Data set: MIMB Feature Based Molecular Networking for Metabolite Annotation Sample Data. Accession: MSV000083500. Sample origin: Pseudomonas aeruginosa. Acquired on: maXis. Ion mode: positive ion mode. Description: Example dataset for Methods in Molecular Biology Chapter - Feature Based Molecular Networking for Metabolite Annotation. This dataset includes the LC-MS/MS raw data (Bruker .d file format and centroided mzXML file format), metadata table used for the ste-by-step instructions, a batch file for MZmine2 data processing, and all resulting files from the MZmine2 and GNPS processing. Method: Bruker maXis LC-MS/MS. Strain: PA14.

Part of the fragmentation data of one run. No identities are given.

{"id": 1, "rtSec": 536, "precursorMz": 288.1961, "mz_values": [288.196, 175.063, 186.054, 286.180, 188.073, 146.060, 147.066, 174.056, 176.066, 203.082, 184.179, 202.088, 200.070, 158.059, 177.070, 159.102, 184.895, 143.069, 190.084, 135.009, 243.120, 170.010, 120.088, 142.024, 155.075, 190.159, 269.046, 133.054], "intensity_values": [100, 90, 57, 54, 39, 29, 16, 16, 13, 8, 7, 7, 6, 6, 5, 5, 5, 4, 4, 4, 4, 4, 4, 4, 4, 3, 3, 3]}

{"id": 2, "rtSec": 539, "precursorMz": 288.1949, "mz_values": [288.197, 175.063, 186.054, 286.180, 146.064, 188.071, 147.070, 202.087, 176.067, 189.077, 187.057, 159.068, 186.095, 144.048, 198.089, 200.069, 203.101, 130.065, 188.146, 160.114, 284.301, 200.103, 158.061, 191.077, 118.066, 185.834, 229.107, 201.074], "intensity_values": [100, 72, 46, 40, 18, 15, 15, 11, 10, 9, 7, 5, 5, 5, 4, 4, 4, 4, 4, 4, 4, 4, 4, 4, 3, 3, 3, 3]}

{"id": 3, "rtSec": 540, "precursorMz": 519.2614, "mz_values": [519.261, 184.890, 329.244, 517.344, 307.112, 365.104, 501.282, 81.074, 85.102, 267.087, 173.084, 203.092, 246.223, 135.006, 143.034, 172.985, 272.926, 156.035, 222.150, 251.136, 297.939, 324.163, 363.181, 382.876, 503.314, 200.863, 131.069, 241.109], "intensity_values": [100, 11, 9, 8, 6, 6, 5, 4, 4, 4, 4, 4, 4, 4, 4, 4, 4, 4, 4, 4, 4, 4, 4, 4, 4, 4, 4, 4]}

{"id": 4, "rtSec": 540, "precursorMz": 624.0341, "mz_values": [622.029, 540.007, 477.992, 558.020, 393.973, 624.036, 475.995, 455.987], "intensity_values": [100, 13, 5, 3, 3, 2, 2, 2]}

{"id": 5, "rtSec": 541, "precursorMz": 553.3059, "mz_values": [553.306, 550.627, 551.634, 413.269, 298.346, 223.065, 283.266, 551.399, 378.191, 95.091, 511.314, 135.003, 363.257, 98.105, 363.177, 285.012, 441.158, 411.930, 355.076, 495.304, 295.316, 266.998, 377.183, 147.118, 225.048, 317.912, 305.106, 336.807], "intensity_values": [100, 94, 43, 7, 6, 6, 6, 5, 5, 4, 4, 4, 4, 4, 4, 3, 3, 3, 3, 3, 3, 3, 3, 3, 3, 3, 2, 2]}

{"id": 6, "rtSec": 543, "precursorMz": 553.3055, "mz_values": [550.630, 551.631, 553.309, 283.263, 184.891, 413.271, 363.172, 268.003, 551.316, 311.299, 355.062, 377.957, 226.970, 471.356, 357.150, 64.979, 301.136, 515.884, 147.001, 169.969, 358.187, 104.992, 190.023, 286.895, 312.300, 551.373, 431.309, 205.119], "intensity_values": [100, 37, 36, 5, 5, 4, 4, 4, 4, 3, 3, 3, 3, 3, 3, 3, 3, 3, 3, 3, 3, 3, 3, 2, 2, 2, 2, 2]}

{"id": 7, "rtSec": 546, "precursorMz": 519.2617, "mz_values": [519.261, 127.075, 157.082, 248.981, 314.270, 517.377, 323.154, 62.986, 162.907, 202.034, 137.111, 339.110, 434.391, 102.064, 160.896, 109.103, 441.336, 107.046, 124.048, 146.027, 156.998, 227.022, 364.183, 449.259, 230.946, 281.055, 296.301, 327.830], "intensity_values": [100, 6, 5, 5, 5, 5, 4, 4, 4, 3, 3, 3, 3, 3, 3, 3, 3, 3, 3, 3, 3, 3, 3, 3, 3, 3, 3, 3]}

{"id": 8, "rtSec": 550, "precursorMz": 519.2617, "mz_values": [519.263, 135.010, 283.267, 225.067, 403.848, 297.142, 168.098, 363.176, 420.186, 340.922, 460.352, 124.078, 268.248, 347.297, 94.075, 249.117, 252.047, 279.148, 413.273, 141.067, 509.464, 197.020, 321.052, 351.219, 152.082, 174.107, 236.232, 184.891], "intensity_values": [100, 8, 5, 5, 5, 5, 5, 5, 4, 4, 4, 4, 4, 4, 4, 4, 4, 4, 4, 4, 4, 4, 4, 4, 4, 4, 4, 3]}

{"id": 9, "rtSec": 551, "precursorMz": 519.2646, "mz_values": [519.262, 517.364, 363.171, 364.172, 307.117, 514.687, 516.451, 251.053, 283.985, 476.557, 164.081, 324.166, 101.058, 391.167, 422.957, 150.030, 184.888, 419.228, 458.968, 149.045, 192.070, 277.108, 163.903, 299.167, 420.248, 107.965, 127.077, 234.071], "intensity_values": [100, 10, 5, 5, 4, 4, 4, 4, 4, 4, 4, 4, 3, 3, 3, 3, 3, 3, 3, 3, 3, 3, 3, 3, 3, 3, 3, 3]}

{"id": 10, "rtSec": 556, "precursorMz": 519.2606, "mz_values": [519.262, 135.005, 163.042, 311.116, 184.884, 371.164, 69.072, 307.108, 231.968, 154.129, 174.011, 333.003, 96.927, 155.964, 123.945, 237.116, 270.960, 291.119, 305.204, 382.303, 460.240, 400.983, 435.077, 127.074, 379.145, 150.975, 104.995, 250.881], "intensity_values": [100, 8, 5, 5, 5, 5, 5, 4, 4, 4, 4, 4, 3, 3, 3, 3, 3, 3, 3, 3, 3, 3, 3, 3, 3, 3, 3, 3]}

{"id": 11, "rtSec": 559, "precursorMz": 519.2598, "mz_values": [519.262, 135.002, 363.172, 104.992, 457.333, 161.120, 351.148, 64.978, 123.041, 213.077, 285.292, 446.420, 228.088, 89.062, 299.050, 345.168, 137.024, 473.322, 252.877, 202.867, 209.079, 308.108, 201.862, 268.303, 156.948, 163.905, 280.969, 299.116], "intensity_values": [100, 7, 6, 4, 4, 4, 3, 3, 3, 3, 3, 3, 3, 3, 3, 3, 3, 3, 3, 3, 3, 3, 2, 2, 2, 2, 2, 2]}

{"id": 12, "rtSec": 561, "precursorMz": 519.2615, "mz_values": [519.261, 251.141, 140.083, 298.269, 275.081, 177.117, 515.388, 363.183, 323.162, 251.045, 186.063, 246.190, 255.053, 153.056, 364.168, 442.355, 218.095, 517.320, 307.105, 356.291, 313.272, 221.091, 239.089, 376.999, 167.010, 204.945, 262.190, 299.698], "intensity_values": [100, 5, 5, 4, 4, 4, 4, 4, 4, 4, 3, 3, 3, 3, 3, 3, 3, 3, 3, 3, 3, 3, 3, 3, 3, 3, 3, 3]}

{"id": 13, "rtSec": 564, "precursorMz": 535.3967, "mz_values": [535.396, 282.279, 497.279, 363.174, 299.306, 184.890, 223.132, 307.113, 283.280, 498.285, 419.235, 251.046, 364.174, 240.272, 107.085, 313.271, 281.299, 307.067, 279.156, 135.005, 300.316, 413.845, 532.491, 149.018, 441.219, 254.247, 450.296, 203.862], "intensity_values": [100, 97, 59, 33, 24, 22, 20, 19, 18, 18, 15, 15, 14, 12, 12, 11, 11, 10, 10, 9, 9, 9, 8, 8, 8, 8, 8, 8]}

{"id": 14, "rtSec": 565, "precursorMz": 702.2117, "mz_values": [355.070, 223.064, 341.019, 371.101, 267.001, 281.050, 356.074, 359.029, 429.092, 224.063, 282.055, 299.066, 297.079, 285.009, 357.065, 430.086, 207.033, 268.002, 286.008, 225.059, 360.028, 283.051, 342.021, 73.050, 149.044, 431.085, 301.062, 223.034], "intensity_values": [100, 52, 48, 37, 34, 32, 27, 26, 20, 19, 17, 17, 17, 17, 16, 14, 13, 12, 12, 11, 10, 10, 10, 9, 9, 9, 9, 9]}

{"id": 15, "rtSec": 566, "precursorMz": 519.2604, "mz_values": [519.263, 363.176, 147.064, 277.180, 184.889, 323.157, 270.319, 197.194, 81.074, 151.064, 236.215, 245.139, 249.087, 385.182, 161.106, 373.760, 148.065, 351.273, 357.225, 516.324, 276.006, 104.990, 213.049, 247.834, 251.053, 517.382, 245.899, 327.972], "intensity_values": [100, 7, 7, 6, 5, 4, 4, 4, 4, 4, 3, 3, 3, 3, 3, 3, 3, 3, 3, 3, 3, 3, 3, 3, 3, 3, 3, 3]}

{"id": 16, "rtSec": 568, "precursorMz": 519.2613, "mz_values": [519.262, 283.261, 252.054, 237.067, 457.328, 327.259, 175.029, 177.080, 517.379, 102.075, 137.057, 307.113, 317.202, 258.279, 503.304, 150.985, 190.088, 89.059, 119.014, 165.123, 212.236, 363.175, 134.993, 207.051, 290.981, 107.047, 232.060, 205.069], "intensity_values": [100, 7, 5, 4, 4, 4, 3, 3, 3, 3, 3, 3, 3, 3, 3, 3, 3, 3, 3, 3, 3, 3, 3, 3, 3, 3, 3, 3]}

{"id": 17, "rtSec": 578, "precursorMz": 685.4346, "mz_values": [685.439, 550.496, 283.264, 133.088, 132.986, 609.401, 551.505, 215.125, 171.099, 184.888, 112.050, 163.004, 549.481, 107.968, 305.194, 111.115, 549.295, 552.338, 620.575, 73.049, 123.116, 397.221, 115.113, 576.527, 683.417, 382.882, 406.231, 96.920], "intensity_values": [100, 12, 8, 8, 7, 7, 7, 6, 6, 6, 6, 5, 5, 5, 5, 4, 4, 4, 4, 4, 4, 4, 4, 4, 4, 4, 4, 4]}

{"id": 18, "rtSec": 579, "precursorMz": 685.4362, "mz_values": [685.436, 608.389, 549.492, 104.994, 552.331, 309.278, 497.266, 609.401, 551.328, 682.591, 513.350, 256.228, 197.077, 135.118, 225.039, 226.949, 203.045, 169.042, 268.006, 682.640, 152.084, 153.103, 281.058, 550.480, 133.087, 194.114, 279.053, 337.110], "intensity_values": [100, 14, 13, 12, 11, 10, 9, 9, 8, 8, 8, 8, 7, 7, 7, 6, 6, 6, 6, 6, 6, 6, 6, 6, 6, 6, 6, 6]}

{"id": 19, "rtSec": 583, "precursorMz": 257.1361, "mz_values": [175.062, 147.069, 188.070, 146.061, 186.056, 176.067, 189.078, 202.085, 130.065, 173.082, 201.075, 158.063, 117.055, 107.970, 102.049, 132.080, 174.117, 155.112, 157.087, 257.136, 143.072, 148.073, 162.048, 172.077, 186.127, 231.164, 117.071, 150.096], "intensity_values": [100, 37, 22, 18, 16, 15, 10, 6, 6, 4, 4, 4, 3, 3, 3, 3, 3, 2, 2, 2, 2, 2, 2, 2, 2, 2, 2, 2]}

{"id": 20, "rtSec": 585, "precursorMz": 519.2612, "mz_values": [519.261, 270.313, 517.374, 516.399, 315.198, 174.017, 334.320, 183.133, 124.090, 87.045, 301.213, 288.195, 489.219, 141.087, 370.186, 150.983, 157.152, 225.041, 363.173, 517.216, 187.115, 202.897, 184.890, 205.055, 354.834, 197.079, 245.887, 514.276], "intensity_values": [100, 3, 3, 2, 2, 2, 2, 2, 2, 1, 1, 1, 1, 1, 1, 1, 1, 1, 1, 1, 1, 1, 1, 1, 1, 1, 1, 1]}

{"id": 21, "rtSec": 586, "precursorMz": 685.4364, "mz_values": [685.435, 519.264, 683.470, 664.468, 552.332, 135.003, 124.096, 339.151, 314.871, 665.480, 164.949, 411.863, 314.270, 177.113, 194.122, 211.091, 254.043, 297.278, 608.379, 496.270, 615.373, 414.814, 303.200, 212.133, 213.111, 484.380, 576.500, 338.163], "intensity_values": [100, 10, 8, 8, 6, 5, 5, 4, 4, 4, 4, 4, 4, 3, 3, 3, 3, 3, 3, 3, 3, 3, 3, 3, 3, 3, 3, 3]}

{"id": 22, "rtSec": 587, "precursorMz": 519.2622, "mz_values": [519.261, 517.373, 135.004, 90.064, 265.258, 371.159, 298.349, 516.402, 124.120, 85.103, 175.068, 142.939, 515.358, 516.462, 255.126, 515.450, 182.022, 343.137, 132.985, 107.971, 116.995, 273.188, 292.121, 160.914, 199.091, 258.276, 285.090, 357.180], "intensity_values": [100, 4, 2, 2, 2, 2, 2, 2, 1, 1, 1, 1, 1, 1, 1, 1, 1, 1, 1, 1, 1, 1, 1, 1, 1, 1, 1, 1]}

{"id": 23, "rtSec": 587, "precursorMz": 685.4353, "mz_values": [685.436, 608.399, 519.249, 552.344, 495.268, 609.381, 177.111, 515.379, 551.516, 155.031, 133.087, 135.004, 553.340, 546.398, 681.469, 218.977, 255.126, 164.907, 85.100, 151.116, 221.081, 227.126, 491.802, 225.048, 440.281, 283.121, 341.020, 407.971], "intensity_values": [100, 11, 7, 6, 5, 5, 5, 4, 4, 4, 4, 4, 4, 4, 4, 4, 4, 4, 3, 3, 3, 3, 3, 3, 3, 3, 3, 3]}

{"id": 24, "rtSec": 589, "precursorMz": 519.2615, "mz_values": [519.262, 270.318, 184.889, 265.060, 333.178, 516.306, 276.883, 64.984, 515.398, 516.386, 517.372, 97.101, 456.327, 358.858, 517.344, 177.108, 348.178, 135.006, 516.435, 124.942, 137.133, 298.133, 242.843, 178.057, 215.996, 382.177, 137.057, 245.132], "intensity_values": [100, 2, 2, 2, 2, 2, 2, 2, 2, 2, 1, 1, 1, 1, 1, 1, 1, 1, 1, 1, 1, 1, 1, 1, 1, 1, 1, 1]}

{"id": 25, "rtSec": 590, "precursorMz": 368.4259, "mz_values": [368.425, 324.327, 325.330, 268.266, 184.890, 326.328, 136.114, 135.003, 240.235, 100.112, 101.059, 113.132, 67.054, 136.100, 96.091, 89.969, 104.992, 121.058, 268.292, 352.300, 71.051, 95.087, 112.960, 99.121, 161.092, 226.105, 301.164, 135.118], "intensity_values": [100, 31, 9, 3, 3, 2, 2, 2, 2, 1, 1, 1, 1, 1, 1, 1, 1, 1, 1, 1, 1, 1, 1, 1, 1, 1, 1, 1]}

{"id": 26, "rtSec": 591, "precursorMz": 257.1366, "mz_values": [175.063, 176.067, 147.067, 146.060, 188.071, 186.055, 189.077, 202.091, 174.054, 162.054, 174.099, 140.072, 175.141, 137.092, 92.054, 142.056, 93.070, 103.055, 255.194, 80.947, 114.067, 177.063, 178.072, 90.977, 130.071, 131.064, 135.114, 215.887], "intensity_values": [100, 24, 24, 19, 16, 11, 11, 6, 6, 4, 4, 3, 3, 3, 3, 3, 3, 3, 3, 2, 2, 2, 2, 2, 2, 2, 2, 2]}

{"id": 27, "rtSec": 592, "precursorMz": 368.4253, "mz_values": [368.425, 324.325, 325.332, 96.925, 268.266, 199.133, 109.103, 124.085, 327.223, 129.074, 152.056, 57.073, 299.156, 85.100, 121.063, 229.107, 166.053, 217.131, 282.091, 126.052, 157.085, 165.160, 179.105, 269.095, 185.113, 255.123, 270.186, 365.156], "intensity_values": [100, 26, 11, 3, 2, 2, 1, 1, 1, 1, 1, 1, 1, 1, 1, 1, 1, 1, 1, 1, 1, 1, 1, 1, 1, 1, 1, 1]}

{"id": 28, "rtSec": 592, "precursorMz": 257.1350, "mz_values": [175.063, 147.069, 188.070, 146.061, 176.067, 186.055, 133.052, 148.070, 159.061, 202.087, 158.063, 188.120, 121.064, 160.086, 177.103, 200.141, 224.144, 163.108, 199.093, 199.060, 200.076, 240.122, 100.077, 149.085, 254.206, 192.094, 126.080, 162.050], "intensity_values": [100, 38, 26, 20, 18, 8, 6, 6, 6, 5, 4, 4, 4, 4, 4, 4, 4, 4, 4, 4, 4, 4, 4, 3, 3, 3, 3, 3]}

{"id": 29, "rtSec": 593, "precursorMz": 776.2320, "mz_values": [355.071, 281.052, 341.018, 223.064, 371.100, 356.072, 429.088, 266.996, 357.068, 282.051, 299.060, 343.014, 342.020, 297.083, 445.120, 359.031, 225.042, 372.104, 149.048, 283.051, 431.086, 285.010, 267.998, 360.025, 430.091, 373.100, 73.048, 358.073], "intensity_values": [100, 74, 64, 40, 38, 37, 36, 35, 28, 23, 18, 18, 17, 17, 14, 14, 12, 11, 11, 11, 11, 11, 11, 10, 9, 9, 8, 8]}

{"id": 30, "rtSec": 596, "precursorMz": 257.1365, "mz_values": [175.063, 188.070, 147.069, 146.061, 186.055, 131.066, 130.065, 202.088, 176.064, 201.075, 148.074, 149.116, 158.101, 144.086, 203.094, 107.073, 172.092, 225.072, 217.106, 104.055, 190.090, 173.084, 186.038, 196.088, 109.078, 241.111, 257.134, 132.063], "intensity_values": [100, 30, 28, 16, 13, 8, 5, 4, 4, 4, 3, 3, 3, 3, 3, 3, 3, 3, 3, 3, 3, 3, 3, 3, 3, 3, 3, 2]}

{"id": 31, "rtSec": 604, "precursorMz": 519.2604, "mz_values": [519.261, 517.374, 516.404, 517.227, 270.317, 351.234, 515.390, 517.421, 298.345, 516.910, 361.268, 345.290, 80.948, 443.318, 308.895, 416.355, 111.047, 175.112, 225.112, 328.402, 83.088, 479.328, 487.093, 219.031, 451.293, 162.100, 215.125, 221.145], "intensity_values": [100, 6, 2, 2, 2, 1, 1, 1, 1, 1, 1, 1, 1, 1, 1, 1, 1, 1, 1, 1, 1, 1, 1, 1, 1, 1, 1, 1]}

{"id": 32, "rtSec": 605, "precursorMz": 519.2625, "mz_values": [519.261, 517.372, 123.046, 517.275, 516.365, 109.077, 147.083, 217.085, 307.150, 441.365, 429.330, 477.066, 128.069, 399.179, 437.231, 463.204, 415.388, 516.249, 235.132, 386.343, 256.965, 388.240, 403.222, 516.450, 421.233, 443.323, 89.065, 133.086], "intensity_values": [100, 3, 1, 1, 1, 1, 1, 1, 1, 1, 1, 1, 1, 1, 1, 1, 1, 1, 1, 1, 1, 1, 1, 1, 1, 1, 1, 1]}

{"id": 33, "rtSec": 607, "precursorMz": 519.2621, "mz_values": [519.262, 517.342, 517.380, 516.450, 517.225, 516.380, 371.163, 303.206, 251.137, 105.002, 505.959, 337.110, 179.109, 268.310, 135.004, 304.913, 329.131, 487.768, 96.923, 232.014, 90.976, 515.381, 299.007, 299.127, 337.151, 403.168, 175.095, 346.157], "intensity_values": [100, 2, 2, 2, 1, 1, 1, 1, 1, 1, 1, 1, 1, 1, 1, 1, 1, 1, 1, 1, 1, 1, 1, 1, 1, 1, 1, 1]}

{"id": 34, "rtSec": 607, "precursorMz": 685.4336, "mz_values": [685.437, 223.067, 496.276, 281.051, 131.069, 485.171, 135.003, 519.266, 683.431, 267.001, 356.063, 357.066, 243.156, 521.388, 224.065, 319.072, 554.377, 371.247, 355.072, 102.127, 292.940, 101.074, 389.177, 683.515, 212.927, 103.075, 280.199, 373.109], "intensity_values": [100, 6, 6, 5, 4, 4, 4, 3, 3, 3, 3, 3, 3, 3, 3, 3, 3, 3, 3, 3, 3, 3, 3, 3, 3, 2, 2, 2]}

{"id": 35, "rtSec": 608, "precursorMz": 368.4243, "mz_values": [368.425, 324.327, 325.328, 85.101, 135.003, 255.126, 256.263, 365.134, 103.126, 310.092, 187.035, 157.103, 169.087, 305.138, 109.101, 151.099, 301.118, 204.182, 157.081, 249.184, 101.082, 121.063, 268.125, 313.205, 217.138, 86.060, 205.040, 264.208], "intensity_values": [100, 28, 5, 3, 2, 2, 2, 2, 1, 1, 1, 1, 1, 1, 1, 1, 1, 1, 1, 1, 1, 1, 1, 1, 1, 1, 1, 1]}

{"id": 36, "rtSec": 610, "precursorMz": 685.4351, "mz_values": [685.437, 355.066, 681.532, 496.272, 405.228, 207.031, 225.041, 431.086, 664.464, 519.268, 681.490, 147.011, 117.093, 216.086, 281.052, 103.056, 323.163, 209.081, 497.274, 601.522, 137.132, 369.248, 552.333, 133.085, 193.032, 204.046, 333.121, 211.096], "intensity_values": [100, 7, 7, 7, 6, 6, 6, 5, 5, 5, 5, 5, 5, 4, 4, 4, 4, 4, 4, 4, 4, 4, 4, 4, 4, 4, 3, 3]}

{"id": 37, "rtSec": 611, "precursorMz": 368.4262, "mz_values": [368.425, 324.326, 325.327, 173.079, 85.105, 137.098, 287.149, 60.083, 135.048, 109.103, 132.104, 235.128, 191.066, 236.993, 159.037, 233.114, 305.139, 190.123, 212.120, 267.105, 310.317, 126.091, 310.256, 332.206, 82.048, 145.135, 171.098, 324.360], "intensity_values": [100, 21, 6, 2, 1, 1, 1, 1, 1, 1, 1, 1, 1, 1, 1, 1, 1, 1, 1, 1, 1, 1, 1, 1, 1, 1, 1, 1]}

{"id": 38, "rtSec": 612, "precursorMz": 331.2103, "mz_values": [331.210, 91.057, 329.233, 327.388, 187.224, 137.099, 229.105, 119.085, 142.084, 328.306, 184.886, 196.016, 328.190, 171.104, 245.157, 251.138, 119.103, 161.130, 161.018, 262.137, 107.970, 98.986, 240.266, 84.965, 260.142], "intensity_values": [100, 22, 17, 13, 11, 10, 8, 7, 6, 6, 5, 5, 5, 5, 5, 5, 5, 5, 5, 5, 5, 5, 5, 4, 4]}

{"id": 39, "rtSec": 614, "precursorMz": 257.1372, "mz_values": [175.062, 188.069, 146.064, 147.067, 189.073, 143.069, 185.079, 148.074, 132.091, 200.068, 109.064, 93.072, 118.062, 105.073, 129.068, 183.099, 196.080, 187.072, 254.192, 161.106, 169.061, 240.098, 239.167], "intensity_values": [100, 25, 11, 10, 10, 7, 7, 7, 7, 7, 7, 6, 6, 6, 6, 6, 6, 6, 5, 5, 5, 5, 5]}

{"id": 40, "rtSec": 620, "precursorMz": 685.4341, "mz_values": [685.437, 552.337, 496.283, 459.204, 133.083, 621.428, 430.090, 647.350, 413.248, 683.405, 553.318, 103.132, 641.531, 678.602, 155.176, 98.078, 619.457, 213.118, 267.002, 488.902, 527.365, 587.450, 525.028, 177.109, 301.194, 487.337, 562.487, 576.527], "intensity_values": [100, 10, 7, 7, 6, 6, 5, 5, 5, 5, 4, 4, 4, 4, 4, 4, 4, 4, 4, 4, 4, 4, 4, 4, 3, 3, 3, 3]}

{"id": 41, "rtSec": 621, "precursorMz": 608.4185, "mz_values": [608.420, 525.900, 605.390, 527.898, 526.894, 544.900, 605.430, 523.896, 545.912, 313.912, 541.908, 561.911, 282.277, 605.891, 355.064, 529.908, 605.294, 505.864, 530.897, 547.905, 606.320, 414.278, 606.418, 529.879, 281.248, 137.066, 227.199, 587.437], "intensity_values": [100, 18, 6, 6, 5, 4, 4, 3, 3, 3, 2, 2, 2, 2, 2, 2, 2, 2, 2, 2, 2, 2, 2, 1, 1, 1, 1, 1]}

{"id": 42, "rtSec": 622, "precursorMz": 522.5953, "mz_values": [522.596, 519.259, 520.264, 270.314, 135.005, 519.558, 298.345, 271.321, 164.026, 520.574, 155.180, 289.131, 174.015, 117.988, 415.240, 142.943, 223.998, 243.124, 185.158, 271.306, 286.183, 519.837, 327.196, 149.093, 349.921, 358.833, 112.049, 117.070], "intensity_values": [100, 25, 15, 3, 2, 2, 1, 1, 1, 1, 1, 1, 1, 1, 1, 1, 1, 1, 1, 1, 1, 1, 1, 1, 1, 1, 1, 1]}

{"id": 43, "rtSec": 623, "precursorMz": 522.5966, "mz_values": [522.596, 519.261, 520.266, 270.314, 298.350, 313.135, 299.349, 223.035, 296.333, 191.028, 370.234, 519.566, 89.062, 301.215, 142.939, 135.006, 391.182, 251.123, 255.123, 311.299, 261.127, 405.180, 177.113, 241.110, 463.030, 519.360], "intensity_values": [100, 30, 10, 3, 2, 1, 1, 1, 1, 1, 1, 1, 1, 1, 1, 1, 1, 1, 1, 1, 1, 1, 1, 1, 1, 1]}

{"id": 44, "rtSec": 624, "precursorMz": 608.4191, "mz_values": [608.417, 525.896, 543.911, 526.897, 606.417, 133.086, 527.898, 605.420, 355.925, 529.893, 524.904, 313.918, 544.907, 504.313, 562.914, 604.511, 561.930, 128.854, 545.925, 300.055, 463.867, 546.895, 73.049, 528.903, 227.197, 124.082, 243.092, 441.877], "intensity_values": [100, 51, 32, 31, 19, 16, 14, 13, 11, 11, 10, 10, 9, 8, 8, 8, 7, 7, 7, 6, 6, 6, 6, 6, 6, 6, 6, 6]}

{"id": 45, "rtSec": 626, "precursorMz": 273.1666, "mz_values": [273.165, 230.135, 135.005, 100.077, 176.106, 159.119, 205.105, 110.085, 128.989, 88.085, 270.220, 200.083, 119.071, 159.060, 160.110, 187.067, 191.137, 232.129, 104.992, 162.132, 171.103, 239.088, 130.064, 150.094, 207.101, 97.041, 136.091, 173.088], "intensity_values": [100, 14, 13, 11, 10, 10, 9, 7, 6, 6, 6, 6, 6, 6, 5, 5, 5, 5, 5, 5, 5, 5, 5, 5, 5, 5, 5, 5]}

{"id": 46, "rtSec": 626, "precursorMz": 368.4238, "mz_values": [368.424, 324.325, 325.331, 135.004, 365.206, 175.034, 101.062, 100.114, 172.087, 97.104, 111.123, 130.159, 209.063, 60.083, 180.109, 82.074, 129.055, 315.155, 136.049, 142.095, 203.105, 324.171, 325.127, 110.105, 281.079, 326.337, 127.148, 243.009], "intensity_values": [100, 25, 6, 3, 2, 1, 1, 1, 1, 1, 1, 1, 1, 1, 1, 1, 1, 1, 1, 1, 1, 1, 1, 1, 1, 1, 1, 1]}

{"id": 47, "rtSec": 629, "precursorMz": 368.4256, "mz_values": [368.426, 324.328, 325.331, 135.003, 202.182, 366.371, 326.327, 177.158, 223.066, 270.279, 149.003, 71.088, 85.101, 166.978, 137.008, 81.076, 171.139, 256.065, 105.071, 146.091, 201.091, 155.153, 193.082, 217.079, 282.282, 299.119, 287.146, 271.207], "intensity_values": [100, 29, 7, 2, 2, 2, 2, 1, 1, 1, 1, 1, 1, 1, 1, 1, 1, 1, 1, 1, 1, 1, 1, 1, 1, 1, 1, 1]}

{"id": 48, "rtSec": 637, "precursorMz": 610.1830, "mz_values": [355.070, 221.084, 266.999, 281.051, 149.044, 356.071, 147.067, 357.067, 285.009, 73.048, 400.985, 239.096, 525.898, 299.060, 415.039, 282.055, 401.986, 526.896, 283.052, 268.000, 222.086, 416.038, 402.987, 326.964, 543.904, 148.068, 268.995, 358.071], "intensity_values": [100, 58, 39, 37, 28, 27, 26, 21, 18, 17, 17, 15, 15, 14, 13, 13, 12, 12, 11, 11, 9, 8, 8, 7, 7, 7, 7, 6]}

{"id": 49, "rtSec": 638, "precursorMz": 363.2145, "mz_values": [363.213, 360.360, 91.057, 268.301, 186.127, 60.085, 91.963, 237.115, 247.034, 135.002, 228.229, 102.069, 249.119, 138.115, 163.078, 318.120, 346.245, 119.089, 255.119, 318.178, 361.144, 158.007, 122.105, 159.036, 313.202, 288.128, 175.033, 305.158], "intensity_values": [100, 15, 8, 6, 6, 5, 5, 5, 5, 4, 4, 4, 4, 4, 4, 4, 4, 4, 4, 4, 4, 4, 3, 3, 3, 3, 3, 3]}

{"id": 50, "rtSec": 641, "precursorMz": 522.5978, "mz_values": [522.598, 519.261, 520.264, 270.316, 519.335, 520.352, 505.258, 519.552, 371.162, 518.822, 301.079, 227.200, 298.348, 457.360, 184.982, 177.118, 520.604, 341.911, 355.143, 485.361, 519.387, 133.085, 466.874, 520.454, 241.916, 254.920, 402.142, 205.089], "intensity_values": [100, 39, 18, 5, 3, 3, 2, 2, 1, 1, 1, 1, 1, 1, 1, 1, 1, 1, 1, 1, 1, 1, 1, 1, 1, 1, 1, 1]}

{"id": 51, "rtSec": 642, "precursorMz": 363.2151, "mz_values": [363.213, 91.056, 268.298, 360.359, 324.367, 255.156, 324.326, 135.004, 64.979, 203.091, 213.109, 87.978, 123.044, 157.083, 146.121, 164.077, 215.125, 236.101, 301.137, 216.098, 268.318, 361.167, 163.078, 187.106, 295.148, 90.977, 217.088, 185.081], "intensity_values": [100, 25, 17, 14, 12, 11, 10, 10, 8, 8, 7, 7, 7, 7, 6, 6, 6, 6, 6, 6, 6, 6, 6, 5, 5, 5, 5, 5]}
